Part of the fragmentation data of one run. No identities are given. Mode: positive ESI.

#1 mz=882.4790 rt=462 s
104.051   42
120.080   100
129.101   59
136.076   60
216.099   34
231.107   33
233.059   32
469.234   34
716.946   31
840.401   34

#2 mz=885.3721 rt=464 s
120.080   100
129.100   78
136.074   50
173.127   32
187.141   32
215.139   37
216.097   46
242.154   28
259.106   39
823.495   29

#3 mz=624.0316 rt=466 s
331.956   2
393.969   4
413.977   3
455.987   4
475.995   3
477.991   7
540.006   16
558.017   5
622.030   100
624.032   3

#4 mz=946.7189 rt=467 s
110.072   29
120.079   100
136.079   43
159.083   35
185.096   27
204.083   35
240.131   39
287.102   32
448.229   30
823.527   38

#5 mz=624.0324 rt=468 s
331.953   2
393.970   5
413.978   2
455.986   3
475.994   4
477.989   8
540.006   15
558.014   5
622.030   100
624.033   3

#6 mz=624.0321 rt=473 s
393.971   3
413.978   3
415.972   2
455.987   3
475.994   4
477.989   5
540.007   13
558.016   6
622.030   100
624.033   3

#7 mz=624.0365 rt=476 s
331.953   3
393.971   5
413.978   3
415.970   4
455.987   4
475.991   3
477.989   7
540.005   16
558.018   7
622.030   100

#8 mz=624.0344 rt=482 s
393.971   3
415.972   3
455.988   4
475.994   3
477.990   6
540.006   14
541.008   3
558.018   5
622.030   100
624.036   3

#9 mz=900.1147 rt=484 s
120.079   100
121.080   29
136.076   62
155.083   32
159.090   31
173.129   31
249.123   31
288.099   30
333.142   28
781.352   30

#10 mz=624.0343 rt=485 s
331.954   2
393.969   4
413.974   2
455.988   3
475.994   4
477.988   7
540.005   14
558.015   5
622.028   100
624.032   3

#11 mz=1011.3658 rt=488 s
120.081   100
129.102   59
199.184   36
204.083   45
231.111   61
242.144   38
261.124   42
316.127   47
344.087   45
716.448   41

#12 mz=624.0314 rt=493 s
331.953   2
393.971   5
415.972   3
455.988   4
475.992   4
477.988   6
540.006   15
558.018   5
622.029   100
624.035   3

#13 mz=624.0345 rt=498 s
393.970   4
413.978   2
455.988   3
475.994   4
477.989   7
540.005   14
541.005   2
558.015   5
622.029   100
624.035   3

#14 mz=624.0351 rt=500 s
393.970   5
413.979   3
415.974   3
455.985   4
475.992   4
477.987   7
540.007   18
558.016   6
622.030   100
624.031   3

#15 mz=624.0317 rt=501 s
393.971   4
413.974   3
415.972   3
455.988   3
475.992   4
477.989   7
540.005   16
558.016   5
622.029   100
624.033   3

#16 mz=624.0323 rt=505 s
331.954   3
393.970   4
415.972   3
455.986   3
475.992   4
477.988   6
540.006   15
558.015   5
622.029   100
624.033   3

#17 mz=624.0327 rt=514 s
393.972   4
413.978   3
455.990   4
475.993   4
477.988   6
540.005   17
541.011   3
558.017   6
622.029   100
624.034   3

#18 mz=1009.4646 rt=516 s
120.079   67
129.101   55
136.074   100
159.079   31
204.089   34
286.135   32
343.198   39
716.457   41
727.339   38
748.380   30

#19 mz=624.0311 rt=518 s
393.969   4
413.976   3
415.973   3
455.986   3
475.992   4
477.988   6
540.005   16
558.017   6
622.029   100
624.035   4

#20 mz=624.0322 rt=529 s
393.969   4
415.975   4
455.988   4
475.993   5
477.988   7
540.007   16
541.004   3
558.015   6
622.030   100
624.036   3

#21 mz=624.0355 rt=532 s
393.970   4
413.975   3
415.975   3
455.987   3
475.994   3
477.990   6
540.006   14
558.016   6
622.029   100
624.033   3

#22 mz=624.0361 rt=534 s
331.953   2
393.970   5
415.974   3
455.988   3
475.991   4
477.989   6
540.006   15
558.018   5
622.029   100
624.029   3

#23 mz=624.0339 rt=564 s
331.955   3
393.970   4
413.974   3
455.985   4
475.995   4
477.987   7
540.005   15
558.015   7
622.029   100
624.031   3

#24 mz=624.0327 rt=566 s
331.953   3
393.971   3
413.975   3
415.972   4
455.987   4
475.995   4
477.988   7
540.007   18
558.016   6
622.030   100

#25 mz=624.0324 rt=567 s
393.970   3
413.977   2
415.971   3
455.986   3
475.996   5
477.989   7
540.006   17
558.013   5
622.029   100
624.034   3

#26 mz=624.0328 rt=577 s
393.970   4
413.975   2
415.971   2
455.989   3
475.995   3
477.989   7
540.006   13
558.017   5
622.030   100
624.030   3

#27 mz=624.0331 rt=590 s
331.955   3
393.970   4
415.975   3
455.988   4
475.992   5
477.989   7
540.006   15
558.011   5
622.029   100
624.032   3

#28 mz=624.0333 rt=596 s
393.971   4
413.977   3
455.989   4
475.992   4
477.988   8
540.006   16
541.007   3
558.016   7
622.029   100
624.030   3

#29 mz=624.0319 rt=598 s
331.954   3
393.970   4
413.974   2
455.987   3
475.994   3
477.989   7
540.004   14
558.016   6
622.030   100
624.035   2

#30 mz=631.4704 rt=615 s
146.091   12
229.964   10
321.115   9
327.230   100
328.232   35
329.237   11
330.253   11
354.958   10
384.832   9
484.523   10

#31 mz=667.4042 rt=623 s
166.092   7
295.164   7
393.963   7
440.129   7
475.988   7
477.985   9
540.002   9
622.031   100
623.028   8
667.402   15

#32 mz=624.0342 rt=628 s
393.971   5
413.976   4
415.972   3
455.986   4
475.993   4
477.989   8
540.007   15
541.009   3
558.017   6
622.028   100

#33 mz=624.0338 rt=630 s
393.970   4
415.974   3
455.988   3
475.992   5
477.989   7
540.003   15
541.005   3
558.014   5
622.030   100
624.031   4

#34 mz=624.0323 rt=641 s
331.954   3
393.971   5
413.975   3
455.986   4
475.993   6
477.990   9
540.005   17
558.015   7
622.029   100
624.034   3

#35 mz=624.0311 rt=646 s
331.956   3
393.969   5
415.974   3
455.988   3
475.994   4
477.988   7
540.005   15
541.007   3
558.016   6
622.029   100

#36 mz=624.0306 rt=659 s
393.970   4
413.977   4
415.971   4
455.987   5
475.993   5
477.988   9
540.007   18
558.017   7
622.029   100
624.034   3

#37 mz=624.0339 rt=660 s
331.955   4
393.968   4
455.987   4
475.994   4
477.989   7
540.005   18
541.007   4
558.016   6
622.030   100
624.035   3

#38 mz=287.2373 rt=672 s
109.103   33
117.071   22
119.083   23
121.065   21
123.115   23
135.080   30
143.086   26
230.875   21
269.225   23
287.239   100

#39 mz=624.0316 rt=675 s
393.969   4
413.977   3
415.974   3
455.986   5
475.995   5
477.989   7
540.008   19
558.013   6
622.029   100
624.029   4

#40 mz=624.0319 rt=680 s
331.950   3
393.970   5
413.977   3
415.975   3
455.987   4
475.990   5
477.988   8
540.005   15
558.016   7
622.029   100

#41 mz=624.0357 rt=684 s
393.970   5
413.978   3
455.989   4
475.998   5
477.989   9
540.006   18
541.009   4
558.020   9
622.029   100
624.035   5

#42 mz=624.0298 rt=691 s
331.953   4
393.971   5
413.977   3
455.987   4
475.992   4
477.990   7
540.005   17
558.015   6
622.029   100
624.032   4

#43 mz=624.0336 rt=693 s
393.971   5
413.976   2
415.970   3
455.987   3
475.993   4
477.988   7
540.005   16
558.015   5
622.028   100
624.032   3

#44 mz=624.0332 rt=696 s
393.971   5
413.978   3
455.986   3
475.992   3
477.990   8
540.006   16
541.008   3
558.018   6
622.028   100
624.031   3

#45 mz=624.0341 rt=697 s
393.971   5
413.976   3
455.985   4
475.993   4
477.987   8
540.006   16
541.008   3
558.015   7
622.028   100
624.034   3

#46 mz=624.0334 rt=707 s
331.954   4
393.970   5
415.974   3
455.989   3
475.995   4
477.988   8
540.006   18
541.009   3
558.017   8
622.029   100

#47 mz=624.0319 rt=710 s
331.953   3
393.970   5
413.977   3
455.985   4
475.992   5
477.989   7
540.005   15
558.015   5
622.029   100
624.033   3

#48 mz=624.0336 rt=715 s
331.952   3
393.970   6
413.977   3
415.971   3
455.985   3
475.994   3
477.986   6
540.005   16
558.016   5
622.029   100

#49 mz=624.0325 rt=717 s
331.953   4
393.971   5
413.976   3
455.987   4
475.991   5
477.988   7
540.006   15
558.016   6
622.028   100
624.035   4

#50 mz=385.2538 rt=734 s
121.012   100
123.116   21
137.008   75
153.001   35
154.003   16
155.019   24
171.012   26
269.047   18
327.235   16
382.438   19

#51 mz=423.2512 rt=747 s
158.996   74
167.036   44
170.995   89
173.011   76
174.991   65
184.988   45
185.011   100
189.004   70
199.000   43
359.212   47

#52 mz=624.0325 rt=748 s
393.971   5
413.979   3
455.987   3
475.994   4
477.988   8
540.005   15
541.006   3
558.018   6
622.029   100
624.033   4

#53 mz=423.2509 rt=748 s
158.995   100
170.994   59
173.009   99
174.992   84
176.983   43
184.986   48
185.012   87
186.978   43
189.005   74
199.028   44

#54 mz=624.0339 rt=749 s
393.971   5
413.976   4
415.970   4
455.985   4
475.994   5
477.988   8
540.005   19
558.016   6
622.029   100
624.033   3

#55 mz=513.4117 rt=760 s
126.003   8
256.262   33
257.256   8
257.279   8
283.258   16
284.264   9
311.293   7
369.011   7
419.281   8
513.410   100

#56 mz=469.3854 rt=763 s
140.071   6
169.033   11
177.987   6
186.982   7
209.158   7
360.310   7
413.824   7
419.374   6
456.852   6
469.389   100

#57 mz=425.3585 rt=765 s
131.000   15
141.021   15
173.011   16
179.013   16
189.002   34
191.002   18
191.023   15
199.024   18
213.040   20
425.361   100

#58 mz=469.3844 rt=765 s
113.003   10
127.996   6
177.121   6
196.990   6
211.094   6
240.959   6
285.075   7
339.190   9
375.230   6
469.383   100

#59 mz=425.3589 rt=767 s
116.982   16
172.989   14
173.010   21
174.992   14
181.052   18
186.987   14
195.066   13
199.023   17
361.186   18
425.361   100

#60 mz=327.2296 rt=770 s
117.968   11
201.174   11
211.108   11
212.891   12
233.904   17
243.889   11
285.281   14
286.285   17
325.217   12
327.227   100

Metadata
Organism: Homo sapiens
Instrument: maXis
Preparation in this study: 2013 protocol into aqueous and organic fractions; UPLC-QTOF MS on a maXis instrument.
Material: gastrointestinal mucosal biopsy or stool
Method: aqueous extract, maXis
Title: Human dataset
